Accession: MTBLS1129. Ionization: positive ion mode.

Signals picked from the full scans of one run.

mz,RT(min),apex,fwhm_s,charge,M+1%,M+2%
718.683,3.68,1.5e4,3,3,127,-
704.028,3.68,1.4e4,3,3,125,-
884.684,3.68,6.9e3,2,-,-,-
542.003,3.68,6.1e3,3,2,36,-
884.878,3.68,6.1e3,2,-,-,-
236.999,3.68,5.4e3,55,-,-,-
711.356,3.68,5.0e3,3,3,103,-
716.676,3.68,4.3e3,3,3,123,-
528.771,3.68,3.8e3,3,-,-,-
761.586,3.68,3.7e3,12,-,-,-
885.082,3.68,3.7e3,2,-,-,-
737.067,3.68,3.5e3,2,3,208,-
724.006,3.68,3.1e3,3,3,105,-
156.041,3.68,9.0e3,331,-,-,-
737.233,3.68,5.8e3,2,3,100,-
533.016,3.68,5.5e3,3,-,-,-
884.479,3.68,5.3e3,3,-,-,-
541.752,3.68,4.7e3,3,2,84,-
257.979,3.68,4.3e3,2,-,-,-
528.527,3.68,4.2e3,2,2,69,-
168.024,3.70,4.4e3,205,-,-,-
595.345,3.73,3.6e3,2,-,-,-
282.903,3.73,3.5e3,7,-,-,-
659.344,3.74,1.2e4,4,2,76,-
452.549,3.74,7.2e3,4,3,92,-
678.317,3.74,6.9e3,4,2,73,-
608.821,3.74,6.0e3,4,2,77,-
418.865,3.74,4.3e3,4,-,-,-
670.330,3.74,4.0e3,4,-,-,-
218.977,3.75,3.8e3,4,-,-,-
627.797,3.75,3.6e3,3,2,80,-
256.954,3.75,3.5e3,60,-,-,-
692.314,3.75,3.1e3,4,2,94,-
505.323,3.75,1.4e4,2,1,24,-
257.975,3.75,4.7e3,8,-,-,-
272.933,3.76,8.8e3,31,-,-,-
229.139,3.76,3.2e3,8,-,-,-
82.014,3.77,6.1e3,303,-,-,-
231.904,3.77,5.9e3,2,-,-,-
782.559,3.77,3.8e3,7,-,-,-
278.027,3.77,3.2e3,12,-,-,-
761.915,3.77,4.7e3,3,3,70,-
762.083,3.77,4.3e3,3,2,59,-
255.942,3.78,1.3e4,4,-,-,-
914.286,3.78,3.6e3,3,-,-,-
913.888,3.78,3.3e3,2,-,-,-
385.146,3.79,1.4e4,2,1,16,-
401.114,3.79,3.5e3,2,-,-,-
732.552,3.80,3.2e3,20,1,47,-
440.263,3.80,3.1e3,11,-,-,-
204.174,3.82,6.0e3,3,-,-,-
177.954,3.82,4.7e3,6,-,-,-
115.960,3.82,3.5e3,85,-,-,-
218.151,3.82,5.7e3,24,-,-,-
363.218,3.82,5.2e3,2,-,-,-
177.950,3.82,4.4e3,3,-,-,-
398.761,3.82,4.3e3,25,-,-,-
315.178,3.84,4.4e3,4,-,-,-
282.907,3.84,3.4e3,2,-,-,-
115.964,3.84,3.1e3,3,-,-,-
255.945,3.85,1.5e4,6,-,-,-
184.002,3.85,1.5e4,296,-,-,-
389.252,3.85,3.5e3,3,-,-,-
478.327,3.86,3.8e3,26,-,-,-
758.567,3.86,1.1e4,24,-,-,-
353.229,3.87,5.7e3,2,-,-,-
970.750,3.87,3.2e3,2,-,-,-
784.581,3.87,7.2e3,15,-,-,-
971.248,3.87,6.5e3,2,-,-,-
970.994,3.87,5.1e3,3,2,104,-
393.220,3.87,5.0e3,3,-,-,-
218.974,3.87,3.5e3,10,-,-,-
282.903,3.87,3.4e3,32,-,-,-
971.752,3.88,3.2e3,3,-,-,-
759.571,3.89,5.5e3,19,-,-,-
787.606,3.90,4.7e3,3,-,-,-
822.601,3.90,3.5e3,1,-,-,-
780.549,3.91,6.6e3,9,1,54,-
257.979,3.91,3.6e3,4,-,-,-
782.564,3.91,1.3e4,10,1,42,-
808.577,3.91,6.6e3,8,1,42,-
810.597,3.91,3.7e3,9,-,-,-
811.593,3.92,4.6e3,2,2,72,-
811.765,3.92,4.5e3,3,-,-,-
973.706,3.92,3.9e3,2,-,-,-
973.902,3.93,5.2e3,3,-,-,-
811.752,3.93,5.0e3,3,-,-,-
974.111,3.93,4.3e3,3,-,-,-
806.557,3.93,3.9e3,5,-,-,-
974.309,3.93,3.7e3,2,-,-,-
818.244,3.93,3.7e3,2,-,-,-
809.573,3.93,3.6e3,4,-,-,-
768.553,3.93,3.2e3,3,-,-,-
786.597,3.94,1.1e4,22,-,-,-
412.775,3.94,3.4e3,14,-,-,-
399.769,3.97,7.3e3,28,2,47,-
177.951,3.97,4.6e3,13,-,-,-
126.990,3.97,4.2e3,12,-,-,-
799.106,3.97,3.8e3,3,-,-,-
787.599,3.98,5.4e3,16,-,-,-
785.584,3.98,5.0e3,7,-,-,-
757.357,3.98,5.2e3,4,-,-,-
841.560,3.98,4.0e3,4,-,-,-
761.586,3.99,8.9e3,25,-,-,-
358.258,4.00,9.1e3,2,1,26,-
218.977,4.01,3.2e3,7,-,-,-
198.940,4.01,1.8e4,1,-,-,-
316.055,4.01,1.8e4,1,-,-,-
188.919,4.01,1.2e4,1,-,-,-
318.877,4.01,1.2e4,2,-,-,-
231.908,4.01,9.5e3,18,-,-,-
280.096,4.01,7.9e3,3,-,-,-
412.777,4.02,3.9e3,12,-,-,-
255.945,4.03,1.2e4,12,-,-,-
115.962,4.04,3.1e3,6,-,-,-
810.590,4.06,4.0e3,4,-,-,-
272.936,4.06,8.0e3,2,-,-,-
847.286,4.07,4.7e3,3,-,-,-
808.587,4.07,3.4e3,4,-,-,-
847.440,4.08,3.6e3,4,-,-,-
830.337,4.09,7.5e3,3,-,-,-
983.856,4.09,5.6e3,2,-,-,-
788.616,4.09,4.8e3,24,-,-,-
846.772,4.09,3.4e3,3,3,116,-
296.116,4.13,7.3e3,3,-,-,-
299.108,4.13,7.5e3,2,-,-,-
759.226,4.14,3.9e3,4,-,-,-
810.598,4.14,3.8e3,9,-,-,-
752.554,4.14,3.2e3,4,-,-,-
988.821,4.15,6.2e3,2,-,-,-
988.705,4.16,8.3e3,3,-,-,-
857.066,4.16,6.4e3,3,-,-,-
933.883,4.16,3.5e3,3,-,-,-
375.236,4.17,5.7e3,2,-,-,-
257.975,4.18,3.5e3,6,-,-,-
213.145,4.19,6.5e3,3,-,-,-
357.137,4.21,5.4e3,4,-,-,-
177.951,4.21,4.2e3,7,-,-,-
487.153,4.21,3.7e3,2,-,-,-
256.958,4.21,3.2e3,3,-,-,-
261.110,4.22,7.9e3,3,-,-,-
226.182,4.22,5.4e3,2,-,-,-
676.340,4.23,7.6e3,2,2,72,-
266.174,4.23,4.5e3,2,-,-,-
272.936,4.23,7.1e3,3,-,-,-
676.334,4.23,6.7e3,2,2,81,-
115.961,4.23,3.7e3,9,-,-,-
219.899,4.23,3.2e3,5,-,-,-
279.092,4.25,8.3e3,18,-,-,-
786.591,4.25,5.1e3,3,-,-,-
307.181,4.25,4.0e3,2,-,-,-
758.564,4.25,4.0e3,4,-,-,-
356.075,4.26,3.2e3,2,-,-,-
292.073,4.27,3.9e3,3,-,-,-
479.142,4.28,1.7e4,2,1,17,101
290.073,4.28,8.6e3,3,-,-,-
929.039,4.28,5.7e3,8,-,-,-
257.975,4.28,3.4e3,6,-,-,-
786.422,4.28,3.1e3,3,-,-,-
786.274,4.29,3.4e3,4,-,-,-
202.216,4.29,7.8e3,2,-,-,-
255.013,4.29,3.2e3,4,-,-,-
758.572,4.31,3.8e3,3,-,-,-
163.074,4.31,3.5e3,3,-,-,-
165.046,4.32,7.3e3,316,-,-,-
929.214,4.32,4.2e3,4,-,-,-
987.737,4.32,3.1e3,1,2,105,-
761.594,4.33,3.4e3,3,-,-,-
231.907,4.35,6.4e3,5,-,-,-
262.239,4.35,1.2e4,2,-,-,-
786.591,4.35,3.6e3,3,-,-,-
177.951,4.38,5.0e3,11,-,-,-
219.896,4.38,3.2e3,3,-,-,-
603.531,4.39,3.1e3,10,-,-,-
245.138,4.39,4.9e3,3,-,-,-
758.567,4.39,4.0e3,52,1,51,-
236.999,4.40,5.3e3,10,-,-,-
163.076,4.40,4.9e3,3,-,-,-
323.084,4.40,4.5e3,3,-,-,-
257.979,4.40,3.8e3,13,-,-,-
226.218,4.40,3.3e3,2,-,-,-
245.135,4.40,5.5e3,3,-,-,-
229.139,4.40,3.8e3,8,-,-,-
278.027,4.40,3.2e3,10,-,-,-
246.151,4.41,1.7e4,4,-,-,-
237.002,4.41,5.0e3,4,-,-,-
216.098,4.41,6.1e3,3,-,-,-
810.586,4.42,3.9e3,3,-,-,-
255.942,4.43,1.2e4,3,-,-,-
210.185,4.43,4.6e3,2,-,-,-
786.599,4.45,4.0e3,6,-,-,-
627.532,4.45,4.1e3,48,-,-,-
218.977,4.45,3.2e3,4,-,-,-
761.592,4.49,3.5e3,5,-,-,-
177.954,4.50,3.8e3,3,-,-,-
786.588,4.50,3.4e3,4,-,-,-
318.879,4.51,1.4e4,2,-,-,-
188.919,4.51,1.3e4,1,-,-,-
273.955,4.51,8.4e3,9,-,-,-
280.098,4.51,7.4e3,3,-,-,-
605.547,4.52,3.2e3,14,-,-,-
257.975,4.53,3.9e3,8,-,-,-
353.143,4.53,3.4e3,3,-,-,-
218.974,4.53,3.1e3,7,-,-,-
272.933,4.54,8.5e3,4,-,-,-
181.122,4.54,3.8e3,3,-,-,-
557.219,4.56,9.5e3,2,1,28,-
255.010,4.60,3.6e3,21,-,-,-
287.173,4.60,9.3e3,3,-,-,-
257.979,4.62,3.7e3,5,-,-,-
316.248,4.62,1.1e4,2,1,17,-
367.136,4.63,7.2e3,3,-,-,-
229.139,4.64,3.2e3,7,-,-,-
250.177,4.64,1.2e4,7,-,-,-
261.107,4.66,3.3e3,2,-,-,-
279.092,4.67,1.1e4,23,1,19,-
301.074,4.67,4.7e3,70,-,-,-
761.584,4.67,3.8e3,23,-,-,-
603.529,4.67,3.4e3,3,-,-,-
362.191,4.68,3.3e3,2,-,-,-
141.958,4.68,4.6e3,3,-,-,-
225.911,4.68,3.2e3,24,-,-,-
177.953,4.69,4.5e3,47,-,-,-
341.192,4.69,3.9e3,3,-,-,-
271.188,4.70,1.3e4,3,-,-,-
273.951,4.70,3.2e3,3,-,-,-
255.010,4.71,3.8e3,6,-,-,-
225.195,4.71,1.7e4,2,-,-,-
223.063,4.72,3.7e3,3,-,-,-
260.166,4.73,5.2e3,2,-,-,-
790.555,4.73,3.2e3,21,-,-,-
147.035,4.75,4.3e3,182,-,-,-
236.999,4.75,5.2e3,7,-,-,-
257.975,4.76,3.7e3,2,-,-,-
359.290,4.78,4.9e3,2,-,-,-
206.190,4.78,3.5e3,3,-,-,-
529.385,4.79,8.4e3,2,1,32,-
272.936,4.79,8.6e3,12,-,-,-
260.166,4.79,6.4e3,2,-,-,-
219.899,4.81,3.9e3,60,-,-,-
425.156,4.82,3.2e3,4,-,-,-
231.907,4.83,7.0e3,32,-,-,-
633.253,4.83,3.9e3,2,-,-,-
257.979,4.84,3.8e3,4,-,-,-
229.139,4.84,3.6e3,5,-,-,-
272.933,4.85,9.1e3,2,-,-,-
309.133,4.86,5.2e3,3,-,-,-
90.527,4.86,4.9e3,3,-,-,-
240.232,4.86,3.6e3,3,-,-,-
343.294,4.86,3.2e3,2,-,-,-
255.157,4.87,7.9e3,3,-,-,-
273.951,4.87,3.4e3,1,-,-,-
282.907,4.88,4.1e3,3,-,-,-
255.010,4.89,3.7e3,30,-,-,-
603.535,4.89,3.6e3,28,-,-,-
236.999,4.89,5.2e3,4,-,-,-
350.142,4.89,4.3e3,3,-,-,-
256.266,4.90,3.8e3,3,-,-,-
171.138,4.90,3.3e3,3,-,-,-
272.936,4.90,9.2e3,10,-,-,-
208.943,4.91,6.4e3,172,-,-,-
301.286,4.91,3.4e3,2,-,-,-
112.978,4.92,1.6e4,243,-,-,-
491.238,4.92,5.0e3,2,-,-,-
255.945,4.93,1.5e4,74,-,-,-
318.298,4.93,3.5e3,2,-,-,-
256.954,4.94,4.1e3,35,-,-,-
231.910,4.95,6.3e3,4,-,-,-
229.139,4.95,3.4e3,3,-,-,-
237.002,4.95,4.8e3,5,-,-,-
154.005,4.95,3.8e3,118,-,-,-
425.156,4.95,3.4e3,2,-,-,-
344.217,4.96,4.4e3,3,-,-,-
257.979,4.97,3.8e3,6,-,-,-
616.176,4.97,1.7e4,3,1,37,8
603.533,4.97,3.8e3,8,-,-,-
56.966,4.97,3.2e3,272,-,-,-
245.077,4.98,6.4e3,3,-,-,-
385.308,4.98,5.4e3,2,-,-,-
149.023,4.98,3.2e3,1,-,-,-
385.303,4.98,5.6e3,3,1,31,-
605.550,4.99,5.3e3,33,1,46,-
409.161,4.99,4.0e3,3,-,-,-
231.910,5.01,6.3e3,2,-,-,-
316.055,5.01,1.5e4,2,-,-,-
188.919,5.01,1.4e4,2,-,-,-
318.876,5.01,1.1e4,2,-,-,-
229.143,5.01,4.2e3,7,-,-,-
77.037,5.01,3.4e3,3,-,-,-
239.966,5.02,9.3e3,112,-,-,-
218.151,5.02,5.8e3,54,-,-,-
126.991,5.02,5.0e3,66,-,-,-
272.257,5.03,1.1e4,2,1,18,-
254.249,5.03,7.9e3,3,-,-,-
176.555,5.03,4.2e3,7,-,-,-
260.238,5.04,4.5e3,2,-,-,-
257.975,5.05,3.5e3,3,-,-,-
257.979,5.06,3.7e3,7,-,-,-
200.238,5.06,1.5e4,2,1,15,-
399.770,5.06,3.7e3,39,-,-,-
236.999,5.08,5.0e3,15,-,-,-
229.139,5.08,4.1e3,14,-,-,-
286.144,5.09,6.1e3,1,-,-,-
443.233,5.09,4.5e3,2,1,35,-
215.158,5.11,1.0e4,2,-,-,-
318.108,5.11,5.1e3,3,-,-,-
491.229,5.11,4.8e3,2,-,-,-
537.203,5.11,3.5e3,2,-,-,-
535.205,5.11,3.5e3,2,-,-,-
272.933,5.12,8.1e3,2,-,-,-
218.151,5.12,5.6e3,73,-,-,-
158.961,5.12,1.0e4,182,-,-,-
399.773,5.14,3.1e3,3,-,-,-
254.246,5.14,5.1e3,2,-,-,-
214.251,5.16,8.7e3,3,1,17,-
350.986,5.16,7.3e3,4,-,-,-
348.990,5.16,6.8e3,4,-,-,-
327.009,5.16,3.6e3,4,-,-,-
251.000,5.16,3.5e3,3,-,-,-
368.276,5.17,3.8e3,2,-,-,-
329.002,5.17,3.5e3,4,-,-,-
274.185,5.17,3.4e3,2,-,-,-
605.545,5.19,4.7e3,5,1,46,-
419.237,5.19,4.5e3,3,-,-,-
289.104,5.19,3.9e3,3,-,-,-
256.299,5.20,5.8e3,3,-,-,-
288.291,5.20,5.0e3,3,-,-,-
272.936,5.21,8.3e3,2,-,-,-
288.287,5.21,4.1e3,3,-,-,-
790.554,5.21,4.1e3,26,-,-,-
228.267,5.22,8.0e3,3,-,-,-
231.907,5.23,6.7e3,18,-,-,-
225.911,5.25,3.8e3,33,-,-,-
272.936,5.27,8.5e3,7,-,-,-
238.216,5.27,6.8e3,3,-,-,-
758.566,5.27,3.7e3,14,-,-,-
761.587,5.28,3.7e3,23,-,-,-
257.979,5.29,4.0e3,11,-,-,-
280.263,5.32,5.3e3,2,-,-,-
176.554,5.32,3.9e3,88,-,-,-
174.127,5.32,7.7e3,3,1,14,-
236.999,5.32,4.5e3,2,-,-,-
209.190,5.33,3.9e3,5,-,-,-
168.028,5.35,5.4e3,4,-,-,-
239.161,5.35,3.2e3,2,-,-,-
453.173,5.36,4.5e3,3,-,-,-
231.907,5.37,6.2e3,3,-,-,-
256.954,5.38,3.7e3,6,-,-,-
177.954,5.38,3.5e3,32,-,-,-
301.074,5.38,3.5e3,5,-,-,-
255.942,5.40,1.3e4,3,-,-,-
272.933,5.40,8.3e3,5,-,-,-
415.210,5.41,8.0e3,3,1,26,-
453.167,5.41,7.6e3,3,1,24,12
514.314,5.41,3.5e3,3,1,37,-
255.010,5.41,3.2e3,34,-,-,-
514.320,5.42,3.6e3,3,1,35,-
282.903,5.42,4.2e3,9,-,-,-
761.583,5.44,3.7e3,12,-,-,-
307.127,5.44,4.7e3,3,-,-,-
257.979,5.44,3.1e3,4,-,-,-
325.138,5.45,6.7e3,2,1,17,-
159.077,5.45,6.0e3,3,-,-,-
482.320,5.45,5.1e3,2,1,30,-
461.252,5.45,1.2e4,2,1,18,-
230.122,5.45,4.3e3,3,-,-,-
521.216,5.45,3.6e3,3,1,32,-
168.024,5.47,4.3e3,63,-,-,-
301.131,5.47,4.0e3,2,-,-,-
370.294,5.49,1.5e4,3,1,22,-
337.235,5.49,5.9e3,3,-,-,-
395.326,5.49,3.7e3,3,1,34,-
257.975,5.49,3.1e3,3,-,-,-
293.209,5.50,7.6e3,4,1,18,-
457.231,5.51,1.7e4,2,-,-,-
188.919,5.51,1.3e4,1,-,-,-
316.055,5.51,1.2e4,1,-,-,-
318.877,5.51,1.0e4,2,-,-,-
231.908,5.51,8.6e3,13,-,-,-
100.112,5.51,4.6e3,1,-,-,-
259.993,5.51,4.0e3,1,-,-,-
539.208,5.52,1.4e4,3,1,20,-
255.945,5.52,1.5e4,18,-,-,-
236.999,5.53,4.6e3,10,-,-,-
531.266,5.53,6.5e3,3,1,31,-
761.592,5.53,3.7e3,4,-,-,-
318.299,5.54,9.0e3,3,1,21,-
325.198,5.54,3.9e3,3,-,-,-
272.200,5.55,3.7e3,3,-,-,-
229.139,5.56,3.5e3,7,-,-,-
459.378,5.57,6.3e3,2,1,26,-
272.933,5.57,8.6e3,4,-,-,-
91.505,5.57,3.6e3,41,-,-,-
73.532,5.58,4.7e3,194,-,-,-
257.979,5.58,3.3e3,2,-,-,-
126.990,5.59,5.0e3,23,-,-,-
455.385,5.59,8.8e3,2,1,30,-
382.316,5.61,1.5e4,3,1,20,-
175.133,5.61,6.9e3,3,-,-,-
375.213,5.61,3.4e3,3,-,-,-
